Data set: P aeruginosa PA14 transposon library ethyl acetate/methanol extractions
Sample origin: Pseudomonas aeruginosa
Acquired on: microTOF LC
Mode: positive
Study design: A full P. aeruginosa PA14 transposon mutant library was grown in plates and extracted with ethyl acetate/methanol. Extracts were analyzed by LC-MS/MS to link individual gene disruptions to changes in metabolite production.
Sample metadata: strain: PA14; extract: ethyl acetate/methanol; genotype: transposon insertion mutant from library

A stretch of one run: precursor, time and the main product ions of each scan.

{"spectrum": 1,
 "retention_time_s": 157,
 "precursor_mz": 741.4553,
 "mzs": [120.081, 127.088, 155.081, 156.091, 183.152, 217.136, 229.136, 230.118, 231.119, 236.101, 240.170, 245.130, 250.154, 252.138, 268.164, 302.156, 337.228, 365.224, 366.232, 371.211, 399.207, 440.243, 462.253, 484.300, 512.289, 513.279, 514.297, 594.325],
 "intensities": [6, 8, 20, 6, 27, 10, 8, 100, 22, 8, 10, 11, 7, 19, 7, 21, 23, 22, 9, 15, 8, 16, 7, 26, 41, 16, 8, 9]}

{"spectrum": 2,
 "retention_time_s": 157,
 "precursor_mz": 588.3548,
 "mzs": [70.069, 116.073, 120.088, 183.120, 190.020, 197.120, 199.112, 201.099, 211.142, 217.134, 227.106, 229.127, 244.138, 245.131, 247.135, 253.126, 263.150, 286.177, 307.177, 311.201, 326.171, 344.187, 345.203, 374.175, 377.234, 387.667, 482.344, 491.257],
 "intensities": [12, 9, 7, 9, 6, 7, 27, 8, 16, 27, 63, 32, 11, 10, 20, 7, 10, 9, 6, 6, 10, 100, 11, 10, 7, 8, 7, 11]}

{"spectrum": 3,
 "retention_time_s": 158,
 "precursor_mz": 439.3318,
 "mzs": [70.069, 86.101, 87.103, 98.063, 116.074, 126.057, 183.153, 184.157, 211.148, 212.151, 213.149, 229.159, 230.164, 324.231, 325.233, 326.213, 327.215, 356.998],
 "intensities": [10, 11, 1, 2, 6, 1, 86, 11, 100, 9, 4, 22, 1, 7, 2, 9, 3, 1]}

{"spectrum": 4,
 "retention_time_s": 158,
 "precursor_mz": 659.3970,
 "mzs": [70.068, 120.085, 141.106, 169.100, 170.099, 199.113, 200.115, 217.136, 227.106, 228.107, 229.122, 245.129, 247.131, 288.181, 298.156, 316.171, 317.166, 326.175, 327.176, 344.187, 345.190, 346.184, 374.178, 413.220, 491.253, 492.263, 542.263, 588.308],
 "intensities": [3, 5, 19, 34, 2, 21, 4, 12, 32, 4, 11, 11, 7, 3, 6, 13, 4, 7, 2, 100, 25, 3, 3, 6, 15, 2, 3, 2]}

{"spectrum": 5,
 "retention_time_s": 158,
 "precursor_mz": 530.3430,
 "mzs": [120.084, 121.089, 127.090, 155.086, 183.155, 217.137, 218.136, 223.146, 226.130, 229.159, 230.161, 231.171, 240.190, 245.132, 274.161, 284.137, 286.179, 302.154, 303.157, 337.230, 365.235, 371.192, 372.224, 381.659, 383.235, 384.231, 399.211, 442.319],
 "intensities": [6, 5, 22, 22, 5, 18, 2, 3, 2, 100, 9, 3, 4, 6, 4, 4, 18, 10, 3, 3, 4, 2, 2, 3, 19, 8, 5, 4]}

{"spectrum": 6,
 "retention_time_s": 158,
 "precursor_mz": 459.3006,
 "mzs": [70.072, 126.056, 127.088, 154.092, 155.996, 166.066, 169.140, 171.100, 177.051, 184.161, 195.150, 197.130, 211.109, 213.133, 215.143, 263.141, 263.328, 264.142, 274.703, 275.115, 277.021, 285.164, 307.155, 318.223, 360.193, 361.199, 362.212, 395.133],
 "intensities": [13, 4, 4, 4, 4, 5, 29, 5, 5, 4, 4, 17, 6, 14, 5, 100, 4, 23, 5, 4, 4, 5, 5, 5, 60, 15, 6, 4]}

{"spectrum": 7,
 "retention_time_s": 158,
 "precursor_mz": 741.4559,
 "mzs": [70.068, 127.094, 155.087, 183.150, 188.149, 211.145, 217.134, 230.119, 231.123, 245.130, 246.138, 252.136, 268.175, 284.141, 302.155, 337.229, 365.223, 366.228, 371.210, 399.204, 484.294, 485.297, 497.276, 512.290, 513.295, 594.331, 595.335, 724.365],
 "intensities": [8, 9, 34, 14, 9, 11, 11, 100, 12, 23, 9, 29, 11, 11, 19, 39, 58, 8, 10, 13, 72, 19, 12, 70, 19, 15, 8, 10]}

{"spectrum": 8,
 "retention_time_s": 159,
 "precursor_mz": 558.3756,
 "mzs": [70.068, 71.069, 98.062, 116.078, 126.062, 136.080, 167.115, 171.158, 195.115, 197.130, 199.152, 208.119, 211.146, 212.176, 213.130, 229.163, 247.138, 263.141, 264.145, 291.083, 320.159, 326.207, 342.173, 360.194, 361.196, 362.196, 483.199, 553.501],
 "intensities": [4, 3, 4, 2, 3, 2, 5, 6, 4, 3, 10, 2, 3, 2, 4, 7, 2, 86, 12, 2, 4, 4, 2, 100, 19, 3, 2, 2]}

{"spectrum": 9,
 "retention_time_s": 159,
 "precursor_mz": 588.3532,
 "mzs": [70.072, 86.098, 120.081, 149.071, 169.130, 183.124, 185.093, 199.113, 200.108, 213.093, 217.135, 227.107, 229.144, 235.157, 245.117, 263.149, 285.143, 296.140, 298.165, 340.136, 344.184, 345.194, 378.173, 413.266, 441.113, 447.145, 501.190, 570.257],
 "intensities": [19, 17, 10, 13, 12, 20, 11, 22, 13, 18, 34, 100, 10, 10, 24, 14, 10, 11, 10, 11, 82, 23, 14, 10, 12, 10, 11, 10]}

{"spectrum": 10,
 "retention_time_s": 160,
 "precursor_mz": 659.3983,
 "mzs": [70.070, 120.085, 141.106, 169.101, 170.104, 183.118, 199.112, 217.136, 227.107, 228.110, 229.119, 245.128, 247.134, 270.165, 298.158, 316.170, 317.175, 326.173, 327.177, 344.185, 345.187, 346.186, 374.175, 413.223, 491.253, 492.259, 542.262, 560.273],
 "intensities": [4, 6, 16, 28, 2, 2, 17, 10, 41, 4, 17, 9, 7, 2, 6, 10, 3, 7, 2, 100, 16, 3, 6, 3, 11, 2, 3, 2]}

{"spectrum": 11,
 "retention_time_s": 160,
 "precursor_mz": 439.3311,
 "mzs": [70.068, 86.099, 116.073, 165.106, 167.088, 181.135, 183.154, 184.156, 195.113, 197.168, 211.148, 212.148, 221.800, 229.159, 230.160, 233.104, 245.128, 276.131, 277.117, 286.684, 307.116, 324.229, 325.217, 326.207, 327.204, 352.233, 366.142, 377.928],
 "intensities": [8, 12, 11, 3, 2, 2, 68, 6, 3, 3, 100, 10, 2, 25, 8, 2, 2, 2, 2, 2, 2, 3, 2, 18, 6, 2, 2, 2]}

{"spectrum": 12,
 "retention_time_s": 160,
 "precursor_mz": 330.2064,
 "mzs": [70.070, 72.083, 98.062, 99.068, 102.057, 118.090, 120.082, 123.096, 141.102, 151.088, 152.097, 169.100, 170.098, 174.036, 180.109, 183.116, 199.110, 205.096, 217.137, 227.114, 228.097, 243.156, 245.127, 263.142, 270.161, 298.159, 316.166, 319.168],
 "intensities": [25, 11, 14, 11, 8, 14, 32, 15, 43, 16, 11, 85, 13, 9, 11, 46, 26, 11, 100, 39, 10, 9, 54, 17, 29, 45, 15, 11]}

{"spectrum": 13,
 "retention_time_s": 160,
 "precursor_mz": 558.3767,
 "mzs": [70.067, 126.058, 167.117, 171.152, 185.053, 199.149, 213.123, 217.128, 229.156, 230.163, 263.144, 264.148, 265.147, 285.100, 295.175, 318.178, 324.233, 327.209, 328.216, 360.195, 361.197, 362.200, 400.192, 424.183, 425.103, 449.953, 459.263, 515.182],
 "intensities": [4, 4, 3, 6, 2, 8, 3, 3, 3, 2, 95, 15, 2, 2, 2, 2, 2, 4, 3, 100, 19, 4, 2, 2, 2, 2, 2, 2]}

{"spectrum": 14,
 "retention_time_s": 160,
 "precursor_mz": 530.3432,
 "mzs": [70.069, 120.086, 127.091, 128.096, 155.084, 156.093, 178.088, 183.150, 201.122, 217.143, 225.144, 229.158, 230.158, 245.129, 246.137, 255.159, 261.089, 270.158, 274.164, 284.137, 286.183, 302.154, 319.152, 365.215, 383.232, 399.206, 401.188, 512.278],
 "intensities": [7, 13, 11, 2, 26, 2, 3, 5, 3, 5, 3, 100, 10, 13, 4, 3, 2, 4, 5, 4, 14, 5, 2, 3, 14, 3, 3, 3]}

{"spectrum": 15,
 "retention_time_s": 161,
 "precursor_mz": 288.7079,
 "mzs": [70.068, 71.075, 86.098, 95.059, 96.065, 107.064, 110.075, 111.076, 116.076, 123.061, 132.095, 149.124, 166.066, 170.065, 174.053, 177.077, 178.139, 179.136, 180.144, 206.136, 207.155, 223.161, 224.162, 233.143, 251.152, 252.160, 253.157, 259.197],
 "intensities": [6, 8, 13, 8, 6, 8, 100, 8, 32, 7, 7, 7, 5, 7, 7, 6, 91, 7, 7, 16, 5, 58, 14, 8, 48, 16, 7, 8]}

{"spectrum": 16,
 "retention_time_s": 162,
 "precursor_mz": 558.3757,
 "mzs": [70.068, 98.061, 126.055, 132.109, 148.105, 169.135, 171.155, 195.123, 199.139, 211.155, 213.114, 229.158, 230.159, 231.161, 240.108, 251.132, 263.142, 264.142, 265.152, 275.167, 279.157, 326.205, 357.203, 360.197, 361.199, 431.010, 438.226, 556.609],
 "intensities": [8, 2, 2, 2, 3, 2, 2, 3, 4, 2, 2, 2, 2, 2, 2, 2, 95, 8, 3, 2, 2, 2, 2, 100, 16, 2, 2, 2]}

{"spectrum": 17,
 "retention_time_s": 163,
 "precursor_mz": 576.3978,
 "mzs": [68.910, 71.075, 110.073, 136.080, 147.052, 155.956, 160.075, 178.136, 183.153, 186.164, 207.164, 211.146, 213.058, 213.161, 214.092, 223.161, 226.082, 229.159, 230.158, 251.153, 252.156, 326.211, 327.216, 331.185, 337.219, 402.669, 461.254, 462.293],
 "intensities": [7, 6, 12, 15, 6, 6, 8, 6, 25, 6, 6, 57, 6, 6, 5, 59, 6, 20, 6, 100, 16, 32, 8, 5, 6, 6, 7, 6]}

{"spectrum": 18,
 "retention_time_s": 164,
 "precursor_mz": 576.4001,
 "mzs": [110.076, 138.071, 167.085, 178.137, 183.154, 184.152, 206.135, 211.150, 223.157, 224.157, 229.159, 232.209, 234.126, 251.153, 252.153, 272.088, 296.150, 311.187, 312.822, 326.215, 341.241, 376.231, 394.689, 399.197, 417.278, 461.288, 527.186, 553.274],
 "intensities": [14, 12, 9, 18, 29, 8, 7, 76, 96, 26, 21, 6, 6, 100, 7, 8, 7, 8, 7, 56, 6, 11, 6, 6, 6, 12, 10, 7]}

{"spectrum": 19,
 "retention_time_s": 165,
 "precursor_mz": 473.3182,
 "mzs": [70.071, 101.025, 120.081, 159.081, 183.153, 187.070, 197.042, 211.090, 212.147, 215.143, 217.137, 227.185, 229.159, 230.158, 231.064, 245.130, 247.048, 248.050, 254.151, 263.152, 273.109, 333.153, 345.683, 359.181, 360.196, 369.204, 376.219, 376.354],
 "intensities": [10, 6, 4, 6, 7, 4, 4, 5, 6, 4, 34, 4, 100, 12, 4, 14, 7, 5, 4, 4, 4, 5, 5, 4, 7, 6, 5, 5]}

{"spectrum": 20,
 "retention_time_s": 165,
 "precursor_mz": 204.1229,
 "mzs": [68.008, 77.041, 92.065, 120.046, 130.071, 142.086, 144.045, 158.065, 159.070, 160.077, 161.086, 162.048, 172.080, 174.087, 175.063, 178.087, 187.070, 202.127],
 "intensities": [5, 6, 7, 5, 15, 7, 4, 6, 100, 36, 10, 8, 6, 4, 15, 6, 6, 52]}

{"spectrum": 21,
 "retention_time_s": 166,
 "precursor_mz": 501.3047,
 "mzs": [70.067, 71.069, 120.085, 136.076, 155.086, 156.089, 183.152, 184.080, 204.142, 211.145, 213.089, 217.138, 229.102, 230.116, 231.116, 233.129, 240.175, 245.132, 252.140, 261.126, 262.130, 269.167, 301.194, 337.223, 365.219, 390.186, 399.203, 415.196],
 "intensities": [25, 5, 6, 17, 30, 9, 27, 10, 15, 5, 29, 21, 16, 100, 13, 14, 13, 11, 15, 29, 7, 5, 8, 28, 12, 7, 9, 6]}

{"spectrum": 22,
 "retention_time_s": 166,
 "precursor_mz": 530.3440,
 "mzs": [70.070, 120.083, 127.091, 155.085, 156.087, 183.150, 217.137, 229.159, 230.159, 231.163, 245.130, 256.147, 274.157, 284.144, 286.179, 287.177, 302.158, 371.214, 376.229, 383.232, 399.208],
 "intensities": [3, 5, 12, 23, 2, 1, 6, 100, 10, 2, 5, 3, 3, 6, 5, 2, 4, 1, 3, 7, 2]}

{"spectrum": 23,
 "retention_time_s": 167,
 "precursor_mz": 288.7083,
 "mzs": [70.067, 81.053, 95.065, 102.098, 110.075, 112.007, 116.071, 123.056, 132.073, 149.116, 155.101, 167.076, 175.984, 176.119, 178.136, 179.135, 183.150, 189.107, 192.143, 193.134, 206.128, 223.158, 224.161, 233.139, 234.133, 251.158, 252.156, 284.196],
 "intensities": [25, 5, 13, 6, 100, 5, 14, 4, 6, 5, 8, 5, 5, 4, 58, 10, 13, 5, 5, 5, 8, 80, 17, 4, 4, 25, 8, 4]}

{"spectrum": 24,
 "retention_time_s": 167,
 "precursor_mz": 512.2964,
 "mzs": [70.067, 128.060, 136.080, 137.082, 147.045, 155.086, 183.150, 204.165, 217.138, 218.139, 229.162, 230.111, 233.133, 247.128, 252.062, 262.113, 303.150, 337.226, 359.214, 363.142, 365.221, 387.197, 394.208, 405.219, 430.689, 456.230, 501.288, 503.268],
 "intensities": [13, 15, 100, 14, 13, 16, 13, 14, 51, 11, 22, 20, 18, 12, 20, 18, 12, 24, 34, 12, 11, 18, 12, 15, 13, 13, 16, 19]}

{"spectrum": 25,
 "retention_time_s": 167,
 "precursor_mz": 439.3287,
 "mzs": [74.061, 84.082, 86.098, 98.068, 126.058, 128.111, 128.869, 167.077, 181.103, 183.156, 197.069, 211.153, 217.125, 229.161, 230.159, 246.137, 248.161, 251.152, 264.135, 289.009, 308.194, 309.191, 326.214, 327.215, 328.202, 344.192, 391.177, 430.177],
 "intensities": [6, 9, 29, 7, 9, 7, 8, 7, 6, 19, 6, 18, 15, 100, 8, 6, 9, 9, 9, 7, 7, 8, 69, 16, 13, 6, 8, 8]}

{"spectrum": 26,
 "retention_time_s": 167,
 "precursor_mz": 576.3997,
 "mzs": [125.113, 138.073, 158.129, 178.140, 183.153, 184.157, 195.043, 206.128, 211.147, 212.147, 223.161, 224.161, 229.157, 231.113, 251.153, 252.155, 273.167, 279.115, 312.191, 324.221, 326.213, 327.212, 352.125, 354.149, 456.180, 457.188, 461.289, 574.279],
 "intensities": [7, 8, 8, 25, 60, 12, 5, 9, 100, 11, 78, 18, 19, 11, 65, 18, 7, 7, 6, 6, 23, 7, 9, 6, 7, 6, 12, 6]}

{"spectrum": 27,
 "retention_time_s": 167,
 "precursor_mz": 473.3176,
 "mzs": [70.068, 112.021, 120.088, 121.026, 125.077, 141.146, 145.096, 167.094, 216.121, 217.138, 218.141, 228.099, 229.156, 231.161, 240.144, 245.132, 246.077, 247.045, 260.162, 263.156, 265.068, 273.109, 284.142, 302.159, 332.107, 367.089, 376.231, 391.227],
 "intensities": [21, 10, 9, 11, 17, 10, 9, 15, 8, 61, 13, 12, 100, 8, 10, 17, 8, 10, 7, 9, 8, 10, 12, 10, 12, 8, 12, 10]}

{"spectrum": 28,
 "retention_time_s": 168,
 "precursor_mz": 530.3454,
 "mzs": [70.068, 120.085, 127.091, 155.086, 156.087, 183.152, 217.136, 229.159, 230.161, 231.161, 245.128, 256.151, 274.159, 284.144, 302.154, 371.211, 376.228, 399.204],
 "intensities": [3, 2, 15, 20, 2, 2, 3, 100, 8, 1, 2, 1, 2, 5, 3, 1, 2, 1]}

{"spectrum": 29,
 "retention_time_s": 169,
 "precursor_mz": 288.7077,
 "mzs": [70.068, 83.062, 84.088, 107.064, 110.075, 111.092, 117.075, 127.095, 134.065, 144.038, 149.112, 155.090, 166.123, 171.130, 178.137, 182.082, 197.087, 206.131, 217.144, 223.156, 233.143, 234.136, 242.967, 251.153, 255.067, 269.121, 270.189, 272.204],
 "intensities": [8, 5, 5, 4, 100, 5, 5, 6, 5, 4, 7, 4, 4, 5, 31, 7, 5, 5, 5, 30, 9, 5, 7, 5, 5, 5, 9, 5]}

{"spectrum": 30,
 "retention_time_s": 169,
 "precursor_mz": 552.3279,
 "mzs": [72.083, 120.088, 136.077, 137.034, 149.069, 176.086, 183.148, 205.050, 211.145, 223.149, 229.157, 244.131, 255.185, 261.160, 265.100, 295.087, 296.139, 297.142, 314.138, 324.117, 342.148, 343.140, 344.239, 411.182, 430.177, 439.200, 441.224, 539.671],
 "intensities": [9, 8, 12, 11, 12, 16, 11, 9, 34, 10, 31, 9, 10, 11, 9, 10, 16, 9, 10, 9, 48, 15, 10, 9, 9, 100, 9, 12]}

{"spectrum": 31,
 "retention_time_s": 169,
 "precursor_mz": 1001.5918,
 "mzs": [136.076, 229.153, 230.120, 231.120, 233.128, 245.141, 252.139, 261.123, 268.170, 337.227, 338.232, 365.227, 366.225, 390.169, 416.204, 440.253, 484.314, 485.299, 494.289, 497.277, 505.261, 512.285, 545.253, 562.248, 577.314, 594.323, 626.435, 772.398],
 "intensities": [15, 25, 72, 14, 19, 14, 26, 25, 10, 100, 23, 52, 15, 8, 8, 16, 15, 10, 9, 10, 11, 14, 9, 12, 11, 50, 8, 15]}

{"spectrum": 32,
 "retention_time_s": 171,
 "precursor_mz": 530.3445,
 "mzs": [70.071, 120.086, 127.089, 128.096, 155.086, 156.087, 183.150, 184.156, 211.140, 217.136, 229.159, 230.159, 231.172, 245.132, 256.144, 274.156, 275.161, 284.143, 285.146, 302.154, 371.213, 376.228, 377.229, 399.198],
 "intensities": [2, 4, 24, 2, 25, 1, 3, 1, 1, 3, 100, 9, 1, 2, 1, 4, 1, 8, 1, 3, 2, 4, 1, 2]}

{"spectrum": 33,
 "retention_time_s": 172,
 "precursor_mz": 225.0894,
 "mzs": [130.044, 151.021, 152.055, 153.017, 179.062, 180.078, 184.966, 196.095, 197.080, 198.073, 207.059, 208.061, 210.128],
 "intensities": [5, 8, 17, 6, 100, 18, 8, 15, 12, 6, 42, 14, 8]}

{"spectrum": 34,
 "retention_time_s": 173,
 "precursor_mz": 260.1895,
 "mzs": [92.053, 115.057, 116.057, 134.065, 146.065, 147.068, 149.077, 155.082, 158.068, 159.074, 162.057, 168.067, 170.065, 172.080, 175.067, 176.060, 184.074, 185.079, 186.097, 188.144, 189.072, 200.101, 202.085, 240.144, 242.143, 243.166, 258.155],
 "intensities": [11, 15, 12, 21, 14, 18, 17, 14, 29, 35, 14, 21, 13, 42, 100, 17, 11, 12, 21, 13, 14, 14, 15, 15, 26, 14, 19]}

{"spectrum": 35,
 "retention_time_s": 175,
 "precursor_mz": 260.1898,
 "mzs": [85.043, 120.046, 132.043, 146.065, 159.070, 162.061, 172.074, 173.087, 174.070, 175.066, 176.067, 177.077, 184.074, 186.089, 188.070, 189.081, 202.112, 239.917, 250.113, 258.184],
 "intensities": [7, 10, 8, 33, 27, 8, 16, 13, 8, 100, 21, 7, 7, 7, 11, 11, 9, 6, 7, 8]}

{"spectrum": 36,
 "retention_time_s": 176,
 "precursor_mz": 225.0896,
 "mzs": [128.053, 152.041, 153.072, 154.036, 168.183, 171.064, 178.036, 179.063, 180.069, 182.082, 184.083, 197.073, 207.057, 208.060, 209.077],
 "intensities": [5, 5, 4, 5, 6, 7, 6, 100, 33, 5, 5, 8, 51, 12, 6]}

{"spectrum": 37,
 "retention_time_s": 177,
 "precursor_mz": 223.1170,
 "mzs": [89.045, 97.948, 120.053, 125.006, 126.048, 129.050, 152.046, 153.049, 178.028, 179.062, 180.056, 207.061, 208.064],
 "intensities": [4, 3, 4, 5, 3, 3, 7, 13, 3, 100, 7, 29, 9]}

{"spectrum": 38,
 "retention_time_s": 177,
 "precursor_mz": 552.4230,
 "mzs": [86.102, 136.080, 145.103, 159.125, 183.153, 184.152, 187.027, 193.143, 201.108, 211.148, 212.148, 213.096, 229.159, 230.162, 239.137, 278.229, 291.115, 296.232, 306.217, 322.181, 324.237, 326.083, 326.234, 342.242, 415.198, 439.300, 460.137, 473.177],
 "intensities": [4, 3, 4, 2, 29, 3, 3, 6, 4, 39, 3, 2, 100, 3, 3, 5, 3, 3, 4, 3, 7, 3, 2, 7, 3, 4, 3, 3]}

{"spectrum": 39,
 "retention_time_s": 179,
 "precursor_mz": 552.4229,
 "mzs": [70.067, 86.101, 102.059, 126.063, 130.095, 134.080, 165.135, 183.152, 184.154, 211.150, 212.149, 229.159, 230.157, 231.161, 237.111, 245.138, 248.191, 255.167, 306.219, 308.206, 324.232, 342.237, 395.779, 408.227, 421.289, 440.283, 448.143, 513.721],
 "intensities": [2, 7, 2, 2, 2, 2, 2, 27, 4, 42, 2, 100, 8, 2, 2, 2, 2, 2, 4, 2, 6, 3, 2, 2, 2, 3, 2, 2]}

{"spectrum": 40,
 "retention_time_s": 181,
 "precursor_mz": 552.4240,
 "mzs": [70.066, 86.104, 87.101, 98.063, 116.071, 126.056, 183.153, 184.156, 189.967, 201.117, 211.147, 212.141, 216.109, 229.158, 230.158, 241.152, 249.086, 251.213, 268.160, 279.221, 281.709, 296.244, 306.217, 324.229, 325.232, 337.227, 439.289, 449.236],
 "intensities": [7, 3, 3, 3, 3, 3, 30, 5, 4, 3, 56, 6, 3, 100, 11, 3, 3, 3, 4, 3, 4, 3, 7, 9, 3, 4, 3, 3]}

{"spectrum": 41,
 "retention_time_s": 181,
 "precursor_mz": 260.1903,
 "mzs": [128.053, 132.087, 144.046, 147.071, 148.075, 158.065, 159.072, 160.107, 162.073, 172.078, 175.066, 176.074, 186.084, 188.074, 189.076, 201.075, 212.111, 214.130, 239.147, 242.156, 255.719, 258.147],
 "intensities": [8, 7, 11, 29, 9, 8, 25, 7, 9, 8, 100, 11, 8, 22, 9, 9, 7, 12, 11, 9, 8, 11]}

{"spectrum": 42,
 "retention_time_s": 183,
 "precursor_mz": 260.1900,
 "mzs": [130.073, 133.049, 146.060, 147.068, 148.075, 159.070, 160.071, 161.085, 162.057, 163.065, 172.071, 174.062, 175.067, 176.069, 177.077, 184.075, 186.064, 187.062, 188.076, 189.081, 199.088, 200.106, 202.094, 207.761, 242.149, 243.166, 258.161],
 "intensities": [12, 15, 43, 60, 13, 73, 16, 14, 12, 14, 6, 18, 100, 11, 14, 11, 30, 15, 32, 18, 11, 10, 9, 13, 15, 12, 22]}

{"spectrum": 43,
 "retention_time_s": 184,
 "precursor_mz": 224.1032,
 "mzs": [101.038, 123.068, 152.054, 154.060, 170.065, 171.060, 176.983, 178.041, 179.064, 180.073, 181.086, 184.075, 197.070, 198.073, 204.011, 207.058, 208.063, 219.083],
 "intensities": [9, 8, 26, 6, 9, 6, 10, 6, 100, 17, 15, 5, 6, 6, 6, 23, 6, 6]}

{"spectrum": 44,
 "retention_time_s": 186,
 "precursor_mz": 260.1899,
 "mzs": [104.059, 117.062, 120.046, 130.071, 132.088, 146.066, 147.066, 158.015, 159.072, 160.075, 162.059, 172.080, 173.096, 174.095, 175.067, 176.073, 177.085, 186.093, 187.105, 188.076, 189.081, 197.088, 198.091, 199.101, 214.121, 241.143, 242.159, 258.153],
 "intensities": [17, 9, 12, 7, 8, 22, 42, 11, 57, 11, 30, 14, 9, 13, 100, 16, 7, 26, 8, 46, 22, 8, 6, 8, 7, 8, 19, 21]}

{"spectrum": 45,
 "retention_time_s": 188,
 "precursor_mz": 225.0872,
 "mzs": [120.050, 130.049, 133.056, 150.044, 152.049, 170.065, 171.047, 178.036, 179.065, 180.049, 181.074, 197.074, 199.250, 207.058, 210.129],
 "intensities": [13, 9, 7, 15, 13, 14, 5, 28, 100, 10, 13, 5, 11, 38, 8]}

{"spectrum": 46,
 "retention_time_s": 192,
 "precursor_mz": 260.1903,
 "mzs": [130.072, 131.034, 133.049, 143.079, 144.073, 146.067, 147.073, 154.067, 156.084, 158.057, 159.071, 160.079, 162.061, 168.076, 172.079, 173.096, 174.069, 175.066, 176.073, 186.093, 188.079, 189.074, 196.086, 198.109, 200.069, 201.116, 214.130, 242.153],
 "intensities": [8, 5, 5, 5, 6, 15, 18, 5, 4, 4, 46, 9, 10, 6, 17, 5, 5, 100, 24, 15, 20, 4, 6, 4, 4, 4, 7, 4]}

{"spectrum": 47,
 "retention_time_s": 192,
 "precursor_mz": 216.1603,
 "mzs": [120.046, 158.065, 159.071, 160.078, 161.076, 162.057, 172.068, 186.103],
 "intensities": [12, 26, 100, 32, 24, 39, 10, 13]}

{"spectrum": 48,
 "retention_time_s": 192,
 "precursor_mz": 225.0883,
 "mzs": [118.078, 120.053, 125.041, 152.050, 153.051, 154.052, 159.068, 160.075, 171.070, 179.065, 180.064, 185.113, 198.073, 207.058, 208.069],
 "intensities": [4, 5, 7, 7, 6, 5, 6, 7, 4, 100, 20, 7, 4, 37, 12]}

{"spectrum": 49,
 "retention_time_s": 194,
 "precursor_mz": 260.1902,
 "mzs": [128.060, 144.053, 146.065, 147.068, 154.060, 155.098, 158.060, 159.073, 160.080, 161.077, 162.057, 163.056, 172.079, 175.068, 176.072, 180.075, 184.083, 186.095, 188.074, 189.125, 198.095, 199.106, 200.117, 214.130, 228.138, 242.153, 258.161],
 "intensities": [9, 9, 62, 18, 7, 8, 17, 68, 14, 13, 24, 8, 22, 100, 24, 7, 14, 29, 67, 11, 11, 13, 8, 8, 11, 10, 7]}

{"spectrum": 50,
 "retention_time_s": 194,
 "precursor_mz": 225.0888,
 "mzs": [128.049, 152.054, 153.045, 159.068, 170.057, 171.061, 172.058, 178.037, 179.064, 180.064, 197.072, 198.100, 207.057, 208.062],
 "intensities": [7, 12, 3, 10, 3, 13, 4, 5, 100, 16, 14, 3, 34, 16]}

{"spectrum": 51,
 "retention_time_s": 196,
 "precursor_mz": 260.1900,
 "mzs": [133.056, 142.079, 146.068, 147.072, 155.074, 158.064, 159.069, 160.079, 161.052, 162.060, 163.056, 172.078, 173.096, 174.059, 175.065, 176.069, 184.073, 185.085, 186.093, 188.074, 189.077, 197.078, 198.100, 200.114, 201.098, 228.138, 243.156, 258.154],
 "intensities": [5, 4, 13, 11, 4, 15, 48, 12, 9, 9, 4, 30, 4, 5, 100, 12, 6, 6, 15, 17, 12, 5, 4, 5, 6, 5, 4, 11]}
